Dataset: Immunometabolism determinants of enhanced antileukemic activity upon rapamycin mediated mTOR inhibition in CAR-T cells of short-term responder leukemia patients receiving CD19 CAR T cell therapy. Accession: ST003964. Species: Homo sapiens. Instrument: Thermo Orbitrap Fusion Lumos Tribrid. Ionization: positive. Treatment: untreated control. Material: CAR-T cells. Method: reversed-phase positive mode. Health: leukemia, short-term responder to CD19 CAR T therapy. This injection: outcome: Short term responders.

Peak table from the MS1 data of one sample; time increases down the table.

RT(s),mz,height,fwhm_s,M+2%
3,186.9810,1.7e6,4,-
3,223.9885,1.5e6,7,-
3,156.9660,1.4e6,12,-
3,100.5100,1.4e6,4,-
3,287.8891,1.4e6,4,12
3,154.9669,1.4e6,5,-
3,163.9402,1.2e6,3,-
3,140.9958,1.2e6,4,-
3,142.9590,1.2e6,4,-
3,148.9770,9.3e5,7,-
3,276.8967,8.7e5,4,-
3,117.9595,8.5e5,4,-
3,180.9899,6.7e5,8,-
3,282.9104,6.4e5,2,-
3,155.9745,6.1e5,5,-
3,184.9610,6.0e5,7,-
3,213.9227,5.1e5,2,-
3,303.8839,4.8e5,10,-
3,157.9739,4.7e5,5,-
3,142.9911,4.6e5,4,-
3,264.8730,4.2e5,2,-
3,258.8864,3.8e5,3,-
3,259.8945,3.4e5,2,-
3,107.9504,3.3e5,2,-
3,147.1128,3.2e5,6,-
3,283.0305,3.0e5,2,-
3,117.9345,2.9e5,4,-
3,267.9019,2.7e5,12,-
4,139.9879,1.8e6,7,45
4,200.9723,1.7e6,10,-
4,131.9742,1.5e6,6,-
4,111.9684,1.4e6,2,-
4,304.8918,1.2e6,6,-
4,172.9774,1.2e6,7,-
4,135.9454,1.1e6,4,-
4,176.9720,9.8e5,35,-
4,126.9720,9.1e5,6,-
4,118.9426,7.8e5,4,-
4,195.9935,6.5e5,7,-
4,146.9613,5.3e5,6,-
4,142.9668,5.3e5,4,-
4,193.9300,4.8e5,6,-
4,295.8970,3.9e5,9,-
4,126.9555,3.4e5,5,-
4,137.9642,3.4e5,5,-
4,111.0203,3.2e5,9,-
4,254.9493,3.1e5,9,-
4,125.9642,3.0e5,5,-
5,165.9828,1.1e6,4,-
5,118.0862,1.1e6,3,-
5,153.1274,1.0e6,58,-
5,116.9662,7.0e5,11,-
5,171.9930,5.6e5,35,-
5,178.9908,3.6e5,7,-
5,167.9771,1.0e6,52,-
5,169.9773,9.8e5,16,-
5,172.9564,7.7e5,9,-
5,131.9298,7.5e5,7,-
5,114.9641,6.4e5,7,-
5,190.9931,6.3e5,35,-
5,137.9870,6.3e5,52,-
5,199.9879,5.6e5,36,-
5,174.9534,3.1e5,9,-
6,140.9821,3.6e5,5,-
6,204.9668,2.8e5,16,-
6,125.9862,6.4e5,5,-
7,136.0216,3.2e5,35,-
10,118.0862,1.2e6,5,-
11,139.1118,3.2e5,56,-
11,123.0804,5.9e5,14,-
11,137.1325,4.6e5,9,-
12,118.0862,1.2e6,2,-
14,140.9821,3.6e5,25,-
15,138.9860,4.5e5,22,-
17,137.1325,4.8e5,13,-
17,114.9714,5.9e5,9,-
17,139.0754,4.1e5,16,-
18,122.0964,4.2e5,17,-
18,130.0079,3.2e5,22,-
20,123.0804,6.0e5,5,-
20,141.9786,3.7e5,55,-
20,125.9862,8.0e5,11,-
20,116.9662,5.9e5,5,-
20,144.9822,5.0e5,39,-
20,139.0754,3.8e5,6,-
22,153.0910,3.1e5,55,-
23,139.9633,4.3e5,4,-
24,135.9454,4.1e5,10,-
24,169.0859,7.0e5,54,-
26,141.0910,4.4e5,55,-
27,139.9633,4.4e5,3,-
27,137.1324,4.0e5,2,-
27,128.0193,3.5e5,24,-
28,116.9662,6.2e5,7,-
28,123.0804,5.9e5,6,-
28,139.0754,3.7e5,33,-
29,130.0079,3.1e5,20,-
30,116.9662,6.2e5,7,-
30,114.9714,5.9e5,33,-
30,135.9453,4.3e5,3,-
30,128.9510,1.4e6,7,-
30,171.1492,3.2e5,56,-
31,138.9860,4.9e5,32,-
31,128.0192,3.3e5,4,-
33,137.1325,4.5e5,2,-
33,135.9453,3.6e5,4,-
34,122.0964,4.5e5,23,-
35,139.9633,4.0e5,8,-
35,217.9596,3.2e5,49,-
36,140.9821,3.6e5,24,-
39,128.0192,3.3e5,7,-
42,128.9507,1.4e6,9,-
42,123.0804,5.5e5,5,-
42,329.0052,5.2e5,56,-
44,135.9454,8.1e5,9,-
44,139.9633,4.6e5,4,-
44,128.0192,4.3e5,6,-
45,118.9426,5.1e5,6,-
45,152.0473,5.0e5,55,-
45,137.1325,4.8e5,13,-
46,118.0862,1.5e6,38,-
47,183.1017,2.7e5,52,-
47,199.1693,2.8e5,51,-
48,122.0964,3.5e5,14,-
49,123.0804,5.8e5,14,-
49,110.0087,3.8e5,41,-
50,107.9504,3.7e5,11,-
50,143.9590,3.3e5,21,-
51,130.0166,4.7e5,2,-
51,195.1227,4.5e5,48,-
51,116.9662,1.3e6,19,-
52,105.0032,1.7e6,2,-
52,163.9403,1.3e6,15,-
52,132.9981,1.1e6,2,-
52,118.9426,1.1e6,8,-
52,102.9702,4.6e5,8,-
52,100.0243,8.7e5,2,-
52,107.0008,6.2e5,2,-
52,136.9532,2.8e5,14,-
53,137.1325,5.4e5,13,-
53,107.9505,4.0e5,7,-
53,224.0634,3.3e5,21,-
54,245.2296,7.6e5,16,-
54,123.0403,5.4e5,5,-
54,146.0299,8.3e5,6,20
54,389.1117,6.0e5,50,-
54,327.0082,5.2e5,55,-
54,255.9390,3.1e5,6,-
55,100.0244,1.2e6,5,-
55,218.9838,1.1e6,5,23
55,121.9661,1.0e6,3,-
55,223.9890,7.6e5,5,21
55,149.0449,2.9e5,56,-
55,357.0671,1.2e6,23,6
55,152.0360,1.1e6,7,10
55,241.9997,8.2e5,5,32
55,102.9703,7.6e5,6,-
55,130.0079,6.2e5,9,-
55,143.9968,5.4e5,7,-
55,114.9876,4.9e5,6,-
55,133.9990,3.9e5,6,-
55,249.9258,3.5e5,6,-
55,202.9706,2.9e5,4,-
55,244.9469,2.7e5,7,-
56,135.9454,1.7e6,13,-
56,158.0029,1.4e6,9,-
56,118.9426,1.0e6,4,-
56,262.9336,6.5e5,4,49
56,373.0806,4.8e5,22,19
56,239.9178,4.7e5,4,-
56,120.0236,3.4e5,8,-
56,375.0955,3.4e5,18,-
56,263.9469,3.0e5,6,31
56,216.9507,2.9e5,6,-
57,121.9662,1.3e6,3,-
57,123.9644,6.9e5,5,-
57,148.9533,4.9e5,5,-
57,105.9538,3.2e5,5,-
57,131.1179,7.0e5,7,-
57,103.9556,6.1e5,5,-
57,189.9799,3.0e5,5,-
58,147.1128,3.8e5,4,-
58,204.9570,1.4e6,3,-
59,408.9194,1.6e6,4,-
59,340.9318,1.3e6,3,-
59,476.9066,1.1e6,4,-
59,612.8816,1.1e6,3,-
59,680.8687,1.1e6,3,-
59,544.8942,9.8e5,4,-
59,748.8562,9.8e5,4,-
59,140.0682,9.5e5,6,-
59,816.8440,8.0e5,4,-
59,288.9220,7.8e5,5,-
59,311.8891,6.4e5,3,-
59,424.8963,6.2e5,4,-
59,253.9097,5.8e5,4,-
59,356.9089,5.3e5,4,-
59,220.9347,5.0e5,3,-
59,492.8834,4.6e5,2,-
59,447.8638,4.4e5,2,-
